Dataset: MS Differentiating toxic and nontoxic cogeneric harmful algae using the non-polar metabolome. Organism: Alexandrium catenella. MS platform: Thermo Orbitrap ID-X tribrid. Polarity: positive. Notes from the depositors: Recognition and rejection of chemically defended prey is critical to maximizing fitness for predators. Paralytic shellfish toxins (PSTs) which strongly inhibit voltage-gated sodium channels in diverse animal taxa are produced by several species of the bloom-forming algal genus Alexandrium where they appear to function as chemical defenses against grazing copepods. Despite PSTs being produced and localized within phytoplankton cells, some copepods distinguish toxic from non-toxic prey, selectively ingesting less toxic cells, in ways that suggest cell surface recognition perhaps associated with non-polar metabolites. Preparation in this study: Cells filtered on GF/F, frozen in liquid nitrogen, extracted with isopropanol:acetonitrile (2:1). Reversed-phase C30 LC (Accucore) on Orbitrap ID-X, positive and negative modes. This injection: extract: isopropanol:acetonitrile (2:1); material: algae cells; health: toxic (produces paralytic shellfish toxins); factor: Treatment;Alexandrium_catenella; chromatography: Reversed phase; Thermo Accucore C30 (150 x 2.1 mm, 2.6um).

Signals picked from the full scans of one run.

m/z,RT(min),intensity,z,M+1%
680.531,2.75,6.7e5,1,41
758.578,2.75,6.3e5,1,55
732.541,2.76,3.1e6,1,43
1150.794,2.76,1.4e6,1,65
850.604,2.76,1.0e6,1,72
984.677,2.76,5.5e5,-,-
694.465,2.76,4.2e5,-,-
850.560,2.77,3.0e6,1,60
904.524,2.77,1.0e6,1,33
778.290,2.77,4.2e5,-,-
1741.050,2.78,3.9e6,1,98
767.474,2.78,2.5e6,1,47
868.594,2.78,1.8e6,1,58
977.593,2.78,1.7e6,-,-
749.463,2.78,1.1e6,1,44
173.448,2.78,7.9e5,-,-
810.515,2.78,5.8e5,-,-
790.784,2.78,5.0e5,-,-
811.511,2.79,2.8e6,1,34
854.578,2.79,2.3e6,1,50
810.496,2.79,1.5e6,-,-
1520.943,2.79,1.4e6,1,90
848.625,2.79,1.0e6,1,72
878.635,2.79,1.0e6,-,-
954.667,2.79,8.4e5,-,-
805.429,2.79,7.6e5,1,49
515.394,2.79,6.7e5,1,30
1002.615,2.79,4.5e5,-,-
830.541,2.79,4.2e5,-,-
587.410,2.79,4.2e5,-,-
622.447,2.79,4.0e5,-,-
798.515,2.79,4.0e5,-,-
794.556,2.80,3.1e6,1,54
804.562,2.80,1.5e6,-,-
880.687,2.80,7.4e5,1,45
809.500,2.80,5.3e5,-,-
642.494,2.80,4.7e5,-,-
790.583,2.80,4.4e5,-,-
956.682,2.81,4.2e6,1,66
834.588,2.81,3.5e6,1,67
728.567,2.81,3.0e6,1,43
756.541,2.81,2.4e6,1,48
886.583,2.81,1.3e6,1,74
842.599,2.81,7.8e5,-,-
854.508,2.81,7.0e5,1,47
798.588,2.81,4.7e5,-,-
786.551,2.82,3.4e6,1,55
598.468,2.82,1.6e6,1,38
979.539,2.82,1.2e6,1,64
800.567,2.82,1.1e6,1,47
806.557,2.82,9.4e5,1,82
811.499,2.82,9.3e5,1,73
844.593,2.82,4.9e5,-,-
367.336,2.82,4.2e5,-,-
416.373,2.83,2.7e6,1,23
436.342,2.83,1.8e6,-,-
934.640,2.83,1.6e6,1,65
360.326,2.83,1.5e6,-,-
950.584,2.83,1.1e6,1,47
478.389,2.83,8.3e5,-,-
894.666,2.83,6.9e5,1,71
522.437,2.83,4.0e5,-,-
864.575,2.84,7.8e5,1,62
840.538,2.84,5.2e5,-,-
636.505,2.84,4.3e5,-,-
874.640,2.85,1.4e6,1,48
850.583,2.85,1.3e6,1,46
550.468,2.85,7.4e5,-,-
774.516,2.86,1.0e6,1,49
734.557,2.86,9.4e5,1,37
940.651,2.86,7.2e5,1,64
1002.596,2.86,7.2e5,-,-
955.670,2.86,5.4e5,-,-
706.526,2.86,4.4e5,-,-
588.484,2.86,3.9e5,-,-
784.573,2.86,2.5e6,1,43
750.552,2.86,2.3e6,1,56
988.664,2.86,1.6e6,1,69
769.489,2.86,8.7e5,-,-
1060.693,2.86,8.4e5,1,44
762.552,2.86,5.5e5,-,-
463.378,2.86,4.7e5,-,-
794.480,2.86,4.5e5,-,-
870.609,2.86,4.4e5,-,-
782.579,2.86,4.2e5,-,-
607.436,2.87,3.1e6,1,28
1554.997,2.87,2.8e6,1,119
1568.053,2.87,2.7e6,1,96
340.357,2.87,2.2e6,-,-
1559.952,2.87,1.5e6,1,106
868.651,2.87,1.4e6,-,-
869.655,2.87,1.3e6,1,27
574.468,2.87,9.8e5,1,51
856.594,2.87,9.4e5,1,38
1046.678,2.87,8.9e5,1,61
1585.080,2.87,8.3e5,1,87
635.467,2.87,7.7e5,-,-
898.662,2.87,7.6e5,1,38
803.586,2.87,5.3e5,-,-
636.471,2.87,5.1e5,-,-
1551.027,2.87,4.6e5,-,-
854.633,2.87,4.3e5,-,-
1745.081,2.88,4.1e6,1,117
1004.631,2.88,2.9e6,1,56
333.242,2.88,1.7e6,1,21
814.530,2.88,1.2e6,-,-
173.449,2.88,8.3e5,-,-
823.532,2.88,6.2e5,-,-
1377.969,2.88,6.2e5,1,88
988.599,2.88,6.0e5,1,53
1760.624,2.88,5.8e5,1,46
676.491,2.88,5.7e5,-,-
938.672,2.88,4.9e5,1,73
600.483,2.88,4.9e5,-,-
827.542,2.88,4.8e5,-,-
1935.668,2.88,4.4e5,-,-
766.583,2.88,4.4e5,1,41
902.614,2.88,4.4e5,-,-
1003.599,2.88,4.2e5,1,46
642.436,2.88,3.9e5,-,-
744.541,2.89,2.9e6,1,38
850.560,2.89,2.1e6,1,62
609.487,2.89,7.2e5,-,-
878.635,2.89,6.3e5,1,75
1940.120,2.89,6.1e5,1,77
614.443,2.89,5.0e5,1,33
983.574,2.89,4.8e5,-,-
732.562,2.89,4.2e5,-,-
437.483,2.90,2.2e6,1,28
905.574,2.90,1.4e6,1,72
1750.036,2.90,8.4e5,1,94
341.361,2.90,5.5e5,-,-
840.641,2.90,4.9e5,1,55
910.662,2.90,4.4e5,-,-
880.651,2.91,3.9e6,1,61
824.523,2.91,2.2e6,1,66
789.571,2.91,1.3e6,-,-
776.233,2.91,1.2e6,3,180
778.231,2.91,6.0e5,-,-
853.560,2.91,4.8e5,-,-
754.604,2.91,4.3e5,-,-
908.625,2.91,4.3e5,1,83
830.578,2.92,1.5e6,1,43
1000.599,2.92,1.2e6,1,75
802.583,2.92,8.4e5,-,-
777.233,2.92,6.3e5,3,212
681.368,2.92,4.7e5,-,-
975.667,2.92,4.6e5,-,-
416.373,2.93,9.3e5,1,25
478.389,2.93,7.4e5,1,23
726.426,2.93,4.3e5,-,-
826.583,2.93,4.0e5,1,57
436.342,2.94,1.3e6,1,26
772.573,2.94,1.0e6,1,48
952.599,2.94,7.6e5,1,61
952.687,2.94,7.1e5,1,63
936.656,2.94,4.7e5,1,75
875.636,2.95,1.3e6,1,53
759.661,2.95,1.1e6,1,45
896.682,2.95,4.7e5,1,66
796.615,2.96,1.4e6,1,40
413.421,2.96,1.0e6,1,26
414.442,2.96,9.8e5,1,21
506.442,2.96,9.4e5,1,33
759.743,2.96,6.4e5,-,-
413.266,2.96,5.4e5,1,24
785.448,2.96,5.1e5,1,34
932.602,2.96,4.3e5,1,65
937.557,2.96,4.0e5,1,44
391.366,2.97,1.7e6,1,21
871.620,2.97,1.3e6,1,55
710.578,2.97,1.2e6,1,36
846.609,2.97,1.1e6,1,53
894.667,2.97,4.8e5,1,53
929.625,2.97,4.7e5,1,71
442.473,2.97,4.3e5,1,40
793.487,2.97,4.6e5,-,-
836.604,2.98,4.0e6,1,58
788.531,2.98,1.5e6,1,51
885.474,2.98,4.7e5,1,40
720.541,2.99,3.2e6,1,44
732.541,2.99,9.9e5,1,55
707.722,2.99,9.1e5,-,-
726.552,2.99,7.8e5,-,-
853.602,2.99,7.5e5,1,25
852.599,2.99,7.3e5,-,-
833.460,2.99,4.9e5,1,61
1163.881,3.00,1.3e6,1,69
1228.705,3.00,4.6e5,1,104
762.552,3.00,4.0e5,1,51
771.589,3.01,3.7e6,1,59
752.567,3.01,2.7e6,1,57
633.452,3.01,2.5e6,1,39
600.483,3.01,1.9e6,1,47
839.542,3.01,1.6e6,-,-
829.594,3.01,1.4e6,1,67
838.527,3.01,1.4e6,1,48
882.610,3.01,1.2e6,1,63
896.625,3.01,1.1e6,1,50
1751.053,3.01,1.1e6,1,121
706.719,3.01,1.0e6,-,-
657.513,3.01,9.8e5,-,-
331.227,3.01,9.5e5,-,-
795.505,3.01,6.4e5,1,45
359.258,3.01,4.4e5,-,-
801.553,3.02,3.7e6,1,57
1002.615,3.02,2.5e6,1,72
856.524,3.02,2.3e6,-,-
752.589,3.02,1.6e6,1,51
878.636,3.02,8.3e5,1,40
829.583,3.02,6.8e5,-,-
844.593,3.02,4.7e5,-,-
736.573,3.03,2.0e6,1,71
670.525,3.03,1.4e6,1,50
338.342,3.03,8.6e5,-,-
1550.990,3.03,8.2e5,1,115
762.531,3.03,5.0e5,1,76
959.555,3.03,4.8e5,-,-
853.559,3.03,4.7e5,1,52
842.593,3.03,4.1e5,-,-
832.621,3.03,3.9e5,-,-
666.552,3.04,2.2e6,1,32
828.599,3.04,1.7e6,1,53
726.588,3.04,1.3e6,1,40
882.666,3.04,9.8e5,-,-
746.578,3.04,6.1e5,1,38
419.316,3.04,6.1e5,1,42
662.499,3.04,5.9e5,-,-
508.556,3.04,5.8e5,-,-
961.511,3.04,5.4e5,-,-
915.631,3.04,4.5e5,-,-
830.509,3.05,2.6e6,1,46
857.528,3.05,1.1e6,1,24
324.326,3.05,7.7e5,-,-
776.568,3.05,6.4e5,1,63
684.541,3.06,2.5e6,1,35
656.510,3.06,2.3e6,-,-
882.667,3.06,1.7e6,1,43
761.448,3.06,7.8e5,1,57
784.524,3.06,5.7e5,1,40
783.430,3.06,5.2e5,-,-
894.173,3.06,4.2e5,-,-
758.557,3.07,2.9e6,1,48
880.652,3.07,1.4e6,1,55
740.604,3.07,1.0e6,1,51
978.615,3.07,8.9e5,1,66
661.465,3.07,7.1e5,1,40
312.326,3.08,1.6e6,1,21
614.499,3.08,1.5e6,1,37
338.342,3.08,1.4e6,1,24
675.676,3.08,6.1e5,-,-
710.557,3.08,5.4e5,-,-
350.342,3.08,4.8e5,-,-
1066.652,3.08,2.8e6,1,60
788.531,3.08,1.4e6,1,39
868.570,3.08,1.1e6,-,-
824.565,3.08,8.0e5,1,60
822.609,3.08,6.6e5,1,50
784.573,3.08,6.6e5,-,-
462.415,3.08,4.8e5,-,-
844.594,3.08,4.8e5,-,-
670.504,3.09,4.5e5,-,-
682.525,3.09,4.2e5,-,-
742.583,3.10,6.9e5,1,48
796.572,3.10,5.5e5,-,-
708.562,3.11,1.6e6,-,-
742.562,3.11,9.3e5,-,-
884.625,3.11,7.3e5,-,-
1611.059,3.12,3.9e6,1,78
1616.014,3.12,2.2e6,1,159
173.448,3.12,1.2e6,-,-
768.539,3.12,7.7e5,-,-
780.354,3.12,5.7e5,-,-
887.489,3.12,5.6e5,-,-
792.898,3.12,5.5e5,-,-
760.572,3.13,2.8e6,1,68
1439.022,3.13,2.4e6,1,82
670.468,3.13,2.0e6,1,51
635.467,3.13,1.3e6,1,42
600.483,3.13,1.2e6,1,52
840.544,3.13,6.9e5,1,78
835.476,3.13,5.0e5,-,-
333.242,3.13,4.9e5,-,-
720.518,3.13,4.0e5,-,-
622.525,3.14,3.4e6,1,39
173.449,3.15,1.0e6,-,-
698.499,3.15,9.9e5,1,53
938.672,3.15,9.9e5,-,-
876.656,3.15,9.4e5,1,60
740.546,3.15,6.6e5,-,-
587.410,3.16,1.0e6,1,37
838.546,3.17,2.5e6,1,53
605.420,3.17,1.3e6,1,37
1231.814,3.18,9.2e5,1,87
843.502,3.18,8.4e5,1,48
931.649,3.18,6.1e5,-,-
928.599,3.18,5.3e5,1,58
616.515,3.18,4.8e5,-,-
1028.630,3.18,4.7e5,-,-
383.400,3.18,4.6e5,-,-
888.635,3.19,2.8e6,1,58
812.604,3.19,2.2e6,1,68
870.588,3.19,1.2e6,1,63
906.538,3.19,1.0e6,1,71
649.458,3.19,1.0e6,1,47
787.464,3.19,8.7e5,1,46
939.675,3.19,7.3e5,1,40
844.630,3.19,6.9e5,-,-
643.376,3.19,5.3e5,1,48
331.227,3.19,5.3e5,-,-
591.441,3.19,4.1e5,-,-
413.266,3.19,3.9e5,-,-
795.502,3.20,3.2e6,1,49
664.536,3.20,2.0e6,1,34
830.614,3.20,1.5e6,1,51
436.342,3.20,9.9e5,1,32
814.583,3.20,2.3e6,1,56
1228.866,3.20,9.1e5,1,63
670.504,3.20,8.8e5,1,45
642.473,3.20,8.2e5,-,-
818.578,3.20,7.7e5,1,50
1116.667,3.20,6.3e5,1,89
930.645,3.20,6.3e5,-,-
976.664,3.20,5.9e5,1,57
743.471,3.20,5.8e5,-,-
760.549,3.20,4.5e5,1,61
738.515,3.21,1.7e6,1,52
880.650,3.21,6.9e5,-,-
850.252,3.21,6.7e5,1,58
565.404,3.21,4.1e5,-,-
1016.636,3.22,1.9e6,1,68
770.557,3.22,1.5e6,1,62
842.615,3.22,5.7e5,-,-
762.588,3.24,1.2e6,1,40
1766.181,3.24,1.1e6,1,131
865.321,3.24,7.3e5,-,-
962.573,3.24,7.0e5,-,-
879.979,3.24,7.0e5,-,-
728.567,3.25,2.6e6,1,46
910.559,3.25,6.1e5,-,-
788.604,3.26,3.3e6,1,58
882.666,3.26,9.9e5,1,60
377.284,3.26,5.8e5,-,-
936.693,3.27,1.1e6,-,-
173.448,3.28,1.8e6,-,-
627.531,3.28,5.6e5,-,-
1566.119,3.29,2.4e6,-,-
674.520,3.29,1.9e6,1,41
671.471,3.30,3.8e6,1,11
1425.007,3.30,2.8e6,1,103
173.449,3.30,2.4e6,-,-
766.504,3.30,1.4e6,-,-
778.714,3.30,1.4e6,-,-
193.268,3.30,4.5e5,-,-
1930.922,3.31,2.0e6,-,-
840.562,3.31,1.9e6,1,63
1931.425,3.31,1.1e6,-,-
1444.106,3.31,1.1e6,1,100
767.493,3.31,7.0e5,-,-
717.570,3.31,6.8e5,-,-
1851.259,3.31,6.2e5,-,-
1567.122,3.31,3.4e6,1,71
616.515,3.31,2.9e6,1,24
844.630,3.31,2.9e6,1,49
388.357,3.31,9.5e5,-,-
859.543,3.32,1.4e6,-,-
858.540,3.32,1.3e6,-,-
740.546,3.32,1.1e6,1,56
716.567,3.33,1.5e6,-,-
816.598,3.34,1.9e6,1,51
698.499,3.34,9.8e5,-,-
812.603,3.34,6.1e5,-,-
800.603,3.35,3.0e6,1,56
602.499,3.35,2.9e6,1,47
638.462,3.35,1.1e6,1,28
900.551,3.35,4.0e5,-,-
928.599,3.36,1.2e6,1,60
834.540,3.36,4.3e5,-,-
903.667,3.37,1.8e6,1,53
824.646,3.37,5.9e5,1,50
831.618,3.37,4.7e5,-,-
798.588,3.38,4.2e6,1,50
954.615,3.39,1.7e6,1,61
746.534,3.39,1.3e6,1,65
811.497,3.39,1.0e6,1,53
604.551,3.39,7.4e5,-,-
865.578,3.39,6.0e5,-,-
778.538,3.39,5.7e5,1,39
959.570,3.39,4.9e5,1,61
712.572,3.39,4.2e5,1,62
894.944,3.40,4.0e5,-,-
652.551,3.40,3.9e5,-,-
419.397,3.41,3.9e6,1,26
815.805,3.41,3.3e6,1,54
441.453,3.41,2.3e6,1,31
470.504,3.41,1.8e6,1,34
562.504,3.41,1.3e6,1,43
880.928,3.41,1.1e6,1,60
539.428,3.41,8.2e5,-,-
442.473,3.42,2.8e6,1,34
